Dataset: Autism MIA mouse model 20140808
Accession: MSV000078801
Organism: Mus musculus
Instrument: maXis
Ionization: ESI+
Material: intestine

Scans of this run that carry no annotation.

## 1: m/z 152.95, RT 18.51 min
- Vs over 50%: 134.94, 127.48
- S 15 to 50%: 110.04, 54.26, 140.05, 136.93, 141.54, 145.95, 112.00, 77.46, 130.40, 118.93, 119.02, 121.54, 74.57, 121.99, 94.89, 128.99, 116.93, 152.95, 117.09

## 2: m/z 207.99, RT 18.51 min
- Vs over 50%: 186.63, 183.95, 120.95, 184.97, 98.13, 145.43, 150.03
- S 15 to 50%: 156.98, 175.96, 193.97, 153.96, 175.02, 175.07, 182.94, 143.02, 103.16, 194.46, 202.96, 106.97, 113.63, 202.99, 117.96, 138.96, 166.95, 167.46, 77.91, 203.51, 167.96

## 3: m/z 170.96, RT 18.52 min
- Vs over 50%: 116.93, 154.98, 152.95, 134.94, 148.02, 134.01
- S 15 to 50%: 107.34, 88.99, 133.98, 124.97, 161.57, 131.48, 142.99, 159.00, 110.98, 117.94, 140.54, 170.97, 116.06, 130.01, 160.49, 136.95, 150.01, 168.98, 60.83, 158.98, 113.82, 109.81

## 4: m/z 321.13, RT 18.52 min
- Vs over 50%: 299.90, 295.43, 298.49, 288.00, 308.91, 224.87, 215.93, 216.00
- S 15 to 50%: 255.05, 281.92, 296.91, 174.11, 318.84, 264.38, 242.94, 263.91, 321.01, 270.42, 188.92, 246.88, 302.88, 241.97, 290.41, 178.98, 167.00, 258.90, 295.91, 302.08

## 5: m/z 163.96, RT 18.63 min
- Vs over 50%: 106.96, 121.55, 101.04, 142.99, 58.24
- S 15 to 50%: 77.93, 124.98, 133.98, 148.56, 143.98, 128.44, 97.96, 119.04, 134.48, 114.07, 122.06, 146.49, 112.54, 125.97, 139.56, 163.96, 115.97, 46.67, 86.00, 140.06, 149.07, 125.47, 131.05

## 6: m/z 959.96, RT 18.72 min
- Vs over 50%: 959.97
- S 15 to 50%: 775.22, 51.15, 759.69, 711.70
- M 4 to 15%: 764.65, 960.15, 928.60, 796.98, 368.49, 837.62, 773.26, 875.19, 805.14, 700.67, 952.64, 181.15, 720.76, 947.54, 957.45, 636.89, 899.67, 876.86, 937.47, 770.07, 912.76, 839.07, 894.38

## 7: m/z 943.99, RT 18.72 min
- Vs over 50%: 943.98
- S 15 to 50%: 848.63, 856.39, 263.16, 941.00, 769.59, 737.60
- M 4 to 15%: 62.51, 685.66, 743.68, 870.12, 904.71, 861.62, 919.14, 885.40, 515.29
- W up to 4%: 97.60, 123.10, 144.40, 571.54, 575.17

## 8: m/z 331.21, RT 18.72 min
- Vs over 50%: 331.21
- S 15 to 50%: 305.89, 260.91, 288.91, 260.10, 269.92, 267.12, 297.91, 290.14, 271.91, 282.94, 289.26, 299.13, 294.13, 294.37, 307.57, 268.19, 283.93, 306.91, 230.94, 241.40, 312.06, 312.92, 144.09, 222.63, 291.38, 277.08, 300.41

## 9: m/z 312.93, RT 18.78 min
- Vs over 50%: 276.91, 294.92, 258.90, 296.92
- S 15 to 50%: 250.08, 254.41, 260.91, 297.90, 259.92, 235.13, 244.93, 279.44, 109.78, 272.90, 300.00, 295.92, 200.91, 230.09, 300.90, 250.16, 283.87, 286.12, 261.90, 65.71, 269.90, 253.88, 247.11, 312.93

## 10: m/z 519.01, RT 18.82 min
- Vs over 50%: 498.49, 498.99, 507.49, 510.00
- S 15 to 50%: 453.94, 367.48, 329.49, 481.00, 499.49, 341.90, 320.59, 354.16, 395.99, 448.64, 410.75, 509.39, 348.59, 435.81, 457.15, 462.84, 486.13, 498.65, 440.83, 489.47, 480.48, 508.50, 438.18, 442.48

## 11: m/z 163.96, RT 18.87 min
- Vs over 50%: 115.97, 130.55, 148.56
- S 15 to 50%: 133.98, 122.47, 143.97, 134.01, 124.98, 134.98, 142.99, 97.97, 151.07, 94.51, 106.96, 116.47, 153.97, 116.97, 143.48, 162.02, 58.01, 155.46, 139.56, 149.57, 105.08, 138.06, 114.95, 135.98, 154.96

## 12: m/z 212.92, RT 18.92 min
- Vs over 50%: 133.98, 124.97, 142.98, 212.92
- S 15 to 50%: 172.97, 135.97, 175.93, 209.95, 77.55, 146.06, 197.96, 117.96, 200.95, 163.96, 182.96, 115.97, 176.85, 184.96, 150.06, 163.00, 190.22, 92.01, 167.03, 94.07, 83.38, 116.47, 150.95, 158.93

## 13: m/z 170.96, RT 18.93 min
- Vs over 50%: 134.94, 130.01, 133.98, 152.96
- S 15 to 50%: 128.98, 157.53, 142.99, 115.96, 134.49, 143.01, 134.97, 123.00, 132.00, 160.05, 170.96, 124.97, 148.04, 155.57, 89.91, 160.45, 153.96, 110.98, 116.93, 116.93, 148.56, 129.02, 116.94, 105.96

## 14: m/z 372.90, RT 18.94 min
- Vs over 50%: 355.87, 354.88, 333.56, 284.47, 293.35, 350.91, 369.80, 348.65, 372.91, 256.79
- S 15 to 50%: 157.10, 328.21, 350.96, 271.11, 162.05, 308.91, 336.89, 256.10, 71.96, 338.91, 357.11, 306.88, 320.86, 361.61, 373.16, 322.90, 336.88, 352.86

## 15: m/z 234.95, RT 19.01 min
- Vs over 50%: 234.95
- S 15 to 50%: 198.93, 216.94, 182.95, 162.46, 201.94, 206.97, 179.04, 201.97, 200.95, 215.97
- M 4 to 15%: 181.45, 182.93, 191.94, 202.45, 165.01, 180.92, 197.96, 208.94, 193.95, 230.93, 148.56, 146.99, 179.89, 160.91, 140.91, 191.81, 235.13

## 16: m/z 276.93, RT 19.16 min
- Vs over 50%: 234.95
- S 15 to 50%: 216.94, 198.95, 252.96, 134.94, 198.93, 108.12, 172.97, 254.60, 277.12, 141.38, 223.90, 240.45, 210.95, 247.93, 253.96, 55.93, 194.91, 220.93, 238.55, 243.02, 257.98, 152.95, 258.15
- M 4 to 15%: 144.56, 217.94, 235.94, 192.94

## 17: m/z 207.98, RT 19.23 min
- Vs over 50%: 184.96, 166.96, 175.98, 204.46, 95.51, 139.02, 138.96
- S 15 to 50%: 53.72, 174.00, 160.87, 175.95, 155.28, 141.01, 193.46, 147.02, 172.94, 204.02, 107.08, 174.99, 148.94, 194.91, 178.74, 120.96, 180.18, 182.97, 116.94, 193.14, 109.10

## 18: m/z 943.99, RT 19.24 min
- Vs over 50%: 943.99
- S 15 to 50%: 807.70, 813.14, 940.94, 893.09, 757.65
- M 4 to 15%: 774.75, 798.69, 896.02, 604.46, 921.06, 142.86, 820.63, 761.04, 705.93, 796.06, 818.27, 929.52, 743.04, 934.73, 143.82, 944.12, 908.65, 853.28, 923.91, 859.60, 317.52
- W up to 4%: 134.43

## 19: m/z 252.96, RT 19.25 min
- Vs over 50%: 234.95, 216.94
- S 15 to 50%: 198.94, 200.93, 232.93, 252.96, 210.95, 235.95, 171.07, 230.93, 180.05, 107.25, 163.96, 226.93, 176.05, 209.62
- M 4 to 15%: 209.94, 223.78, 156.97, 219.96, 150.96, 157.36, 213.40, 242.59, 250.35, 109.22, 184.98, 197.63

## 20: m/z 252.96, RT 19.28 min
- Vs over 50%: 234.95, 198.93
- S 15 to 50%: 216.94, 248.94, 252.96, 165.09, 233.42, 243.01, 136.94, 193.09, 213.32, 214.92, 221.93, 164.98, 231.44, 218.95, 127.68, 228.45
- M 4 to 15%: 218.93, 109.07, 200.95, 220.98, 231.05, 165.91, 208.93, 212.92, 50.27, 223.01

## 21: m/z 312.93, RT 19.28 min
- Vs over 50%: 294.92, 269.93, 276.91, 312.93, 258.90
- S 15 to 50%: 259.89, 291.41, 296.91, 226.88, 272.50, 260.91, 174.43, 294.59, 278.44, 270.91, 248.94, 250.95, 277.89, 249.47, 277.63, 300.91, 286.91, 276.39, 120.70, 250.90, 299.89, 313.25, 251.92

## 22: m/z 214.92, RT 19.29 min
- Vs over 50%: 202.96, 133.98, 167.04, 153.97, 195.92, 176.97
- S 15 to 50%: 115.97, 183.44, 194.45, 157.02, 192.94, 124.98, 134.97, 148.99, 149.02, 191.46, 194.95, 104.96, 134.95, 135.97, 174.99, 191.94, 134.48, 214.99, 212.92, 172.99, 122.96, 179.98

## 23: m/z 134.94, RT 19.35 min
- Vs over 50%: 124.97, 134.94, 115.97, 58.97, 126.00, 134.97, 106.96, 109.51, 59.16, 104.53, 116.93, 107.46
- S 15 to 50%: 52.92, 120.95, 107.98, 106.20, 125.46
- M 4 to 15%: 107.66, 84.07

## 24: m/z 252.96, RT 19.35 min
- Vs over 50%: 234.95, 216.94
- S 15 to 50%: 235.94, 252.96, 236.94, 181.99, 195.92, 208.55, 218.95, 239.46, 219.42, 232.93, 156.86, 214.92, 238.41
- M 4 to 15%: 224.93, 119.91, 63.51, 63.61, 222.43, 239.93, 221.94, 179.44, 194.99, 241.42, 234.91, 158.93, 180.91

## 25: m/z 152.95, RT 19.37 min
- Vs over 50%: 134.94
- S 15 to 50%: 67.06, 125.99, 102.40, 121.54, 122.04, 134.98, 152.95, 97.96, 123.05, 128.06, 90.99, 136.99, 116.93, 141.00, 113.96
- M 4 to 15%: 123.54, 46.14

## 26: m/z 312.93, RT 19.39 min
- Vs over 50%: 276.91, 294.92, 312.94
- S 15 to 50%: 280.91, 270.42, 258.89, 283.11, 313.22, 255.22, 260.90, 300.41, 177.99, 291.41, 291.11, 247.04, 309.80, 313.12, 262.96, 286.90, 299.89, 174.91, 295.94, 223.93, 245.41, 239.95, 296.92, 278.83, 284.91

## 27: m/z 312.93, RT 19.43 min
- Vs over 50%: 276.91, 294.91, 258.90, 259.90, 269.92, 280.25, 237.46, 239.58, 245.15
- S 15 to 50%: 286.41, 209.06, 297.89, 154.90, 273.89, 300.89, 189.04, 227.05, 302.01, 62.11, 95.08, 286.97, 304.94, 152.96, 191.46, 263.08, 278.90, 273.19, 274.97

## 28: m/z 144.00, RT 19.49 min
- Vs over 50%: 121.96, 115.97, 101.69, 110.00, 133.98, 82.53, 125.97, 134.48, 97.96, 114.57, 119.96, 63.46, 98.16, 103.96, 115.99, 131.96, 141.98
- S 15 to 50%: 98.97, 112.03, 79.40

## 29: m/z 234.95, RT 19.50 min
- Vs over 50%: 234.95, 198.93, 191.94, 196.92, 164.93
- S 15 to 50%: 192.96, 232.93, 91.37, 189.12, 194.45, 164.12, 204.98, 209.95, 170.96, 185.89, 203.44, 231.93, 212.92, 218.91, 222.93, 161.96, 212.96, 232.44, 135.97, 200.94, 234.99, 214.42, 231.44

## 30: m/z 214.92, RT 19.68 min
- Vs over 50%: 134.98, 167.04, 198.01, 184.60, 168.46
- S 15 to 50%: 191.98, 122.97, 200.95, 46.91, 194.95, 173.93, 188.01, 156.96, 67.77, 165.49, 215.02, 193.98, 187.03, 149.00, 176.46, 185.10, 188.05, 192.90, 213.12, 124.98, 127.99, 150.97, 101.29

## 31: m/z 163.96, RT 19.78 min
- Vs over 50%: 163.96, 115.97, 139.56, 134.95, 133.98, 45.31
- S 15 to 50%: 89.95, 124.97, 154.95, 98.96, 135.48, 128.04, 136.95, 130.59, 106.97, 144.00, 102.00, 142.98, 98.46, 159.03, 93.26, 149.07, 62.63, 101.95, 130.55, 159.01, 152.95, 146.91

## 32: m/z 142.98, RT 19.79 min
- Vs over 50%: 133.98, 121.97
- S 15 to 50%: 124.98, 125.97, 103.68, 102.02, 106.96, 126.97, 131.96, 140.96, 142.99, 122.03, 103.96, 115.97, 116.47, 119.95, 108.86, 123.99, 131.72

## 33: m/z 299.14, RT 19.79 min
- Vs over 50%: 296.24, 184.41, 241.90, 178.92, 217.97, 71.15, 223.95, 264.90, 271.41, 268.45, 266.95, 180.93, 232.92, 276.45, 159.12, 214.92, 290.90, 176.89, 186.92, 184.59, 250.95, 258.91, 249.90, 268.94, 68.41, 260.90, 255.22, 285.64

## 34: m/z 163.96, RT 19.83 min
- Vs over 50%: 130.55, 124.97, 144.05, 142.98, 125.99, 115.97, 108.96, 133.98
- S 15 to 50%: 88.95, 92.03, 137.06, 139.56, 163.97, 106.96, 128.05, 148.56, 107.96, 119.55, 121.55, 134.48, 84.96, 122.06, 130.53, 141.48, 146.07, 97.99, 119.38, 124.58

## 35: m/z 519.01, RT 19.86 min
- Vs over 50%: 507.50, 498.48, 498.99
- S 15 to 50%: 363.35, 501.80, 436.84, 443.00, 498.64, 490.37, 489.53, 335.14, 369.14, 482.14, 107.37, 516.99, 489.64, 508.00, 510.00, 519.02, 84.80, 451.52, 480.50, 455.79, 458.84, 452.81, 489.98, 226.44, 423.89

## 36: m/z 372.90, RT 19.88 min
- Vs over 50%: 354.89, 355.92
- S 15 to 50%: 338.89, 273.55, 137.04, 253.92, 336.87, 326.87, 235.90, 331.15, 271.93, 279.89, 329.23, 327.89, 198.96, 251.90, 321.43, 261.41, 331.92, 180.95, 254.11, 320.08, 356.84, 270.93, 300.40, 355.89, 333.92, 305.09

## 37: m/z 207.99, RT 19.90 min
- Vs over 50%: 184.97
- S 15 to 50%: 184.95, 45.25, 148.95, 166.96, 147.11, 174.99, 156.98, 208.10, 142.99, 203.94, 164.94, 169.95, 125.98, 173.00, 163.97, 168.92, 181.06, 202.97, 99.40, 161.93
- W up to 4%: 83.62

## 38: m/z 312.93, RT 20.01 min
- Vs over 50%: 294.92
- S 15 to 50%: 276.91, 296.92, 312.93, 303.43, 269.76, 291.89, 250.95, 278.91, 254.90, 259.90, 293.47, 282.89, 309.41, 224.90, 233.89, 291.40, 244.89, 142.87, 128.06, 214.25, 266.90, 287.96, 108.43, 231.92, 277.90, 258.90, 114.70

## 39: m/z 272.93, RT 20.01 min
- Vs over 50%: 234.95
- S 15 to 50%: 245.43, 240.42, 245.92, 198.89, 129.01, 162.03, 232.94, 197.65, 231.43, 158.92, 225.00, 90.01, 219.95, 93.38, 216.94, 134.18, 257.97, 270.43, 191.95, 240.96, 224.89, 226.92, 259.99, 87.02, 129.87, 260.93, 272.94

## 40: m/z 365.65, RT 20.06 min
- Vs over 50%: 305.13, 302.87, 305.64, 318.87
- S 15 to 50%: 172.13, 256.61, 287.15, 335.24, 275.62, 311.88, 321.92, 251.05, 298.39, 325.94, 291.59, 333.15, 113.83, 245.62, 318.93, 363.26, 287.26, 341.88, 278.91, 358.24, 343.88, 346.90, 250.91, 315.04

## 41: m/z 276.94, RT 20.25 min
- Vs over 50%: 234.95, 216.94
- S 15 to 50%: 205.53, 180.95, 230.94, 263.01, 235.97, 257.98, 269.91, 187.92, 231.93, 183.99, 260.10, 239.96, 242.90, 128.35, 199.50, 199.94, 273.14, 123.12, 252.96, 54.43, 97.95, 142.67, 193.97, 198.95, 251.60, 82.13

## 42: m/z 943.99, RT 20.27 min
- Vs over 50%: 943.99, 944.00
- S 15 to 50%: 646.87, 875.11, 715.29, 906.57
- M 4 to 15%: 861.64, 944.12, 753.66, 839.62, 389.34, 707.80, 833.61, 768.51
- W up to 4%: 93.84, 255.53, 813.82, 920.21

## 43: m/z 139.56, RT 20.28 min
- Vs over 50%: 128.05, 119.05
- S 15 to 50%: 134.97, 134.91, 62.73

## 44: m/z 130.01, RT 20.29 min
- Vs over 50%: 128.05, 106.50, 130.17, 128.03, 70.74, 76.45, 71.74
- S 15 to 50%: 101.10, 130.00

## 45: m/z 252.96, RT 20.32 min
- Vs over 50%: 234.95
- S 15 to 50%: 198.94, 216.94, 252.96, 232.92, 200.94
- M 4 to 15%: 58.08, 145.95, 158.92, 227.98, 239.94, 172.97, 199.44, 248.94, 77.83, 147.91, 218.94, 230.93, 241.43, 217.95, 183.93, 118.94, 207.95, 238.44, 48.82, 237.96, 239.12, 251.17

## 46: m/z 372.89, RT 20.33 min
- Vs over 50%: 354.89, 365.88, 372.91, 198.96, 319.88
- S 15 to 50%: 327.89, 99.74, 311.08, 323.45, 219.61, 321.89, 336.88, 355.89, 307.65, 77.49, 212.98, 346.89, 46.25, 329.39, 353.04, 353.88, 338.88, 371.10, 246.16, 268.89, 323.53, 350.97, 349.85

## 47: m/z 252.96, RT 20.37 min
- Vs over 50%: 198.93, 234.95, 216.94
- S 15 to 50%: 232.93, 252.96, 208.61, 195.95, 230.88, 79.00, 199.92, 203.03, 230.93, 231.43, 62.34, 221.92, 248.95, 152.96, 159.92, 250.94, 218.94, 219.93, 235.18, 65.12, 140.92, 174.93
- M 4 to 15%: 158.93, 219.44, 175.98

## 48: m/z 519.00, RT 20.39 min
- Vs over 50%: 498.50, 507.50
- S 15 to 50%: 480.97, 508.00, 516.49, 518.99, 498.99, 456.33, 517.00, 433.80, 235.47, 378.88, 480.48, 382.10, 481.01, 498.63, 516.77, 508.03, 298.84, 353.24, 379.05, 510.10, 508.49, 489.48, 442.85, 480.76, 495.51, 508.82

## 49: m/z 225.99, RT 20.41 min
- Vs over 50%: 184.97, 166.96, 156.98
- S 15 to 50%: 214.95, 185.96, 182.94, 120.83, 172.98, 210.95, 51.90, 200.95, 105.95, 189.63, 116.96, 183.95, 139.36, 184.52, 162.94, 203.00, 209.94, 120.95, 143.96, 199.55, 207.99, 138.96, 174.98, 78.32, 94.53

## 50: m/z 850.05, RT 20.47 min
- Vs over 50%: 807.98, 850.08, 670.02, 686.47
- S 15 to 50%: 748.72, 49.02, 808.00, 814.63, 718.37, 743.73, 830.49, 850.00, 836.64, 675.29, 796.38, 808.08, 742.15, 848.20, 570.23
- M 4 to 15%: 685.31, 495.46, 676.00, 847.11, 806.88, 301.30, 409.48

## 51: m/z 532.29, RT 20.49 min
- Vs over 50%: 514.28, 478.23, 497.28, 481.00, 296.15
- S 15 to 50%: 228.95, 257.16, 485.47, 186.57, 243.21, 450.49, 384.32, 408.30, 496.27, 528.62, 332.86, 202.17, 235.17, 443.51, 453.92, 387.86, 511.02, 94.91, 506.30, 477.31, 511.52, 308.96, 479.31
